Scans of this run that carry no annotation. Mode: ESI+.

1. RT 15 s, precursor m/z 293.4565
strong (>30%): 111.042 112.922 120.065 140.918 152.062 160.134 186.062 195.982 214.914 217.043 223.971 227.944 240.893 263.022 264.075 273.214 283.039
medium (5-30%): 77.972 121.037 134.990 161.139 170.928 177.954 198.961 203.892 212.977 213.913 232.923 233.950 241.054 246.074 247.005 250.942 255.943 257.971 286.841

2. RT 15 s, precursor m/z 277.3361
strong (>30%): 110.983 134.071 161.085 168.972 185.848 186.089 188.922 193.041 195.017 198.939 203.963 212.980 214.919 217.950 230.011 231.041 235.920 240.082 259.080 260.008 268.044
medium (5-30%): 110.002 121.037 173.081 210.005 210.981 215.946 227.952 232.928 233.965 236.009 236.917 237.867 241.069 247.052 249.086

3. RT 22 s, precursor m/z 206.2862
strong (>30%): 115.029 117.045 120.078 127.039 135.048 136.030 139.094 141.956 145.124 159.032 161.955 165.000 170.013 170.122 186.996 188.122 189.098
medium (5-30%): 159.137 167.064

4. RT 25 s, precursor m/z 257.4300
strong (>30%): 125.029 142.937 143.890 164.980 166.976 169.052 170.099 171.138 177.116 196.910 223.043 236.938 238.091 239.155 240.020 242.145 243.090 243.174 245.937 255.075

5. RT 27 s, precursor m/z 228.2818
strong (>30%): 91.006 96.090 98.950 100.931 112.954 117.934 128.955 134.992 142.949 143.955 151.036 155.033 159.969 161.857 163.937 166.088 167.069 167.092 169.970 175.980 186.956 186.986 205.977 226.063

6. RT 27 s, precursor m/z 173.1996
strong (>30%): 104.018 111.142 119.014 129.068 152.949 153.058 154.964 171.063

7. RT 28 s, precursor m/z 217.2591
strong (>30%): 103.123 113.087 141.088 158.962 167.103 174.973 177.061 191.056 195.977 215.084

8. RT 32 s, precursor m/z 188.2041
strong (>30%): 91.052 115.993 116.944 117.061 118.064 143.121 144.077 144.991 145.014 145.924 146.062 148.977 155.106 163.939 170.012
medium (5-30%): 104.067 104.091

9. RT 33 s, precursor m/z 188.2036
strong (>30%): 91.054 100.937 131.961 140.051 142.064 143.076 143.979 144.078 144.986 145.079 145.926 146.083 149.948 156.972 162.965 163.932 170.975 186.130
medium (5-30%): 121.963 133.828 146.054

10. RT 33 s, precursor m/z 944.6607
strong (>30%): 84.880 398.830 410.137 441.122 482.904 571.892 617.461 625.530 760.979 761.918 771.724 772.736 817.864 858.002 875.297 942.146 942.683
medium (5-30%): 626.416

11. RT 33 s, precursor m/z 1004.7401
strong (>30%): 487.510 836.184 943.996 945.000
medium (5-30%): 190.002 251.082 322.273 353.298 481.083 613.812 754.916 786.753 820.974 901.734 903.510 930.032 946.009 950.678
weak (<5%): 297.081 433.848 944.535

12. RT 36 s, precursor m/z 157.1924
strong (>30%): 111.045 112.859 113.033 116.973 123.045 126.959 152.965

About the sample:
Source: Homo sapiens
Mass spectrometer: maXis
Preparation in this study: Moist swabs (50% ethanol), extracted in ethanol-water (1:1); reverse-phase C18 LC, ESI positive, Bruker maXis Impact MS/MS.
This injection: extract: ethanol-water (1:1); clinical group: healthy; material: skin swab; method: electrospray ionization (positive), C18 reverse phase, maXis Impact
Study: 3D molecular analysis of skin surface -man -Woman. MS/MS Data
